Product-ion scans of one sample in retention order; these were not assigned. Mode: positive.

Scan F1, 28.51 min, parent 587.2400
"peak_mz","Intensity"
"211.2197","15"
"212.2666","5"
"213.1723","4"
"339.9958","4"
"341.0017","2"
"342.0590","8"
"531.5399","3"
"568.7294","3"
"569.5997","15"
"570.2227","100"

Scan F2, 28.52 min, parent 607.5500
"peak_mz","Intensity"
"135.0199","4"
"136.1151","2"
"137.1270","2"
"149.1372","3"
"151.0619","3"
"165.1015","3"
"183.9864","7"
"185.0325","2"
"247.1968","7"
"248.1844","7"
"249.1979","5"
"250.2602","2"
"265.1775","34"
"266.1985","37"
"267.1985","23"
"268.2093","15"
"269.2848","4"
"298.2381","3"
"321.2078","8"
"322.2172","8"
"323.2538","4"
"532.5500","8"
"533.5327","5"
"550.7184","4"
"551.3524","15"
"589.4474","61"
"590.4796","3"
"607.5566","100"

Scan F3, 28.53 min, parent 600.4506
"peak_mz","Intensity"
"203.2047","3"
"251.2443","3"
"257.2310","3"
"263.1156","5"
"269.2451","9"
"270.2316","9"
"271.2640","3"
"288.3366","3"
"312.3334","2"
"313.2696","100"
"314.2723","90"
"316.2384","2"
"343.3417","3"
"344.3411","3"
"387.3742","2"
"488.4369","5"
"499.3526","4"
"526.4559","3"
"537.5778","3"
"540.4776","3"
"543.4123","13"
"544.3989","93"
"545.3519","4"
"564.4713","3"
"570.6381","3"
"582.3385","33"
"583.4454","21"
"591.9490","4"

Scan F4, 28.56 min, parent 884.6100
"peak_mz","Intensity"
"184.0231","17"
"282.9545","26"
"498.4648","5"
"508.4780","11"
"510.4465","5"
"544.3468","4"
"545.3306","5"
"603.5396","7"
"605.5394","6"
"623.6268","5"
"624.7010","20"
"625.6566","15"
"627.6750","11"
"628.5880","12"
"671.6188","5"
"688.5141","4"
"699.6703","7"
"769.5858","5"
"786.5753","7"
"797.7112","8"
"824.6527","6"
"826.4626","4"
"848.7410","6"
"849.5634","10"
"855.6710","5"
"856.6717","13"
"866.6099","100"
"867.5913","11"

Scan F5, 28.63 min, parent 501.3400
"peak_mz","Intensity"
"191.1421","68"
"199.0515","3"
"255.1136","6"
"270.2776","4"
"371.1740","3"
"388.2094","15"
"389.1712","2"
"389.2139","19"
"401.1772","22"
"427.2374","10"
"427.3249","2"
"443.2645","3"
"444.2717","39"
"445.2763","100"
"463.2915","14"
"465.2902","15"
"471.2524","3"
"471.3780","8"

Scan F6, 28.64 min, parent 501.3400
"peak_mz","Intensity"
"191.1108","2"
"443.3387","13"
"444.3091","100"
"445.2547","100"
"445.9197","5"

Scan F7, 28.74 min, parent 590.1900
"peak_mz","Intensity"
"251.1982","3"
"263.2043","3"
"265.2932","5"
"298.3044","5"
"303.2594","4"
"307.2457","3"
"314.3405","3"
"319.3269","2"
"339.3435","3"
"442.3271","5"
"447.3198","3"
"449.4832","6"
"500.5540","2"
"515.6110","3"
"520.3057","4"
"529.4173","2"
"530.4709","9"
"531.3747","5"
"533.4114","6"
"534.3438","6"
"544.6121","3"
"554.5380","4"
"555.5035","4"
"560.7735","3"
"571.5234","14"
"572.5203","31"
"573.4271","100"
"581.4039","3"

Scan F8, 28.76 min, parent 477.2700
"peak_mz","Intensity"
"204.0352","4"
"211.0933","5"
"221.1736","3"
"277.1916","2"
"279.1084","3"
"295.2172","3"
"322.3343","4"
"340.2234","2"
"341.2995","7"
"364.1958","5"
"365.1319","7"
"379.2638","2"
"393.2764","2"
"403.3986","4"
"419.4367","5"
"420.2599","21"
"421.2462","100"
"433.2820","2"
"442.3155","5"
"459.2974","38"
"460.2782","15"
"461.1761","3"
"462.4171","6"

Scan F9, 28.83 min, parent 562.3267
"peak_mz","Intensity"
"150.0409","5"
"177.1226","5"
"191.1169","5"
"206.0813","21"
"208.1134","8"
"219.1836","7"
"224.1029","11"
"234.1566","7"
"252.2013","49"
"254.9857","20"
"270.2520","13"
"273.1185","5"
"288.3475","5"
"310.2312","9"
"311.1449","32"
"316.3385","5"
"328.1462","62"
"329.1756","9"
"421.3804","5"
"422.3882","5"
"488.3549","8"
"503.3518","31"
"506.2796","71"
"516.3311","100"
"527.4800","6"
"544.4295","61"
"545.3655","15"
"553.5234","4"

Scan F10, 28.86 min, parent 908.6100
"peak_mz","Intensity"
"227.2144","23"
"255.1627","29"
"282.9887","30"
"286.9697","8"
"517.2919","6"
"570.3995","25"
"607.5920","6"
"625.4352","8"
"626.5851","13"
"627.6696","5"
"628.6293","13"
"647.6123","22"
"648.5618","100"
"649.5224","10"
"650.6356","16"
"712.6354","6"
"723.5717","6"
"761.5007","6"
"779.3788","11"
"807.6532","7"
"864.9056","9"
"866.0400","9"
"872.6354","6"
"873.6117","5"
"876.5877","9"
"879.6555","6"
"890.6779","36"
"891.7003","21"

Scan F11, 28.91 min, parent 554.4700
"peak_mz","Intensity"
"270.2115","5"
"298.2731","13"
"299.2772","17"
"300.2850","10"
"332.2617","2"
"344.2078","3"
"413.2483","7"
"498.3792","15"
"534.4872","3"
"535.5121","12"
"536.4927","100"
"537.5085","9"

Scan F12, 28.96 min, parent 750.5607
"peak_mz","Intensity"
"184.0075","100"
"185.0265","3"
"364.3117","4"
"390.3224","3"
"393.4049","2"
"551.5105","4"
"565.5629","11"
"609.5952","3"
"732.5368","18"
"733.5489","3"

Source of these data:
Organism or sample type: Homo sapiens
Mass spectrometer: LTQ Orbitrap Velos
Preparation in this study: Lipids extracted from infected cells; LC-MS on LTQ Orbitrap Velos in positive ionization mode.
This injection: time: 48 h post-infection; method: lipidomics, positive ionization, LTQ Orbitrap Velos; strain: 2B4; dose: MOI 5; material: cells; treatment: mock infection
Project: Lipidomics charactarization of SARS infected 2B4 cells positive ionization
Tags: proteomics
Repository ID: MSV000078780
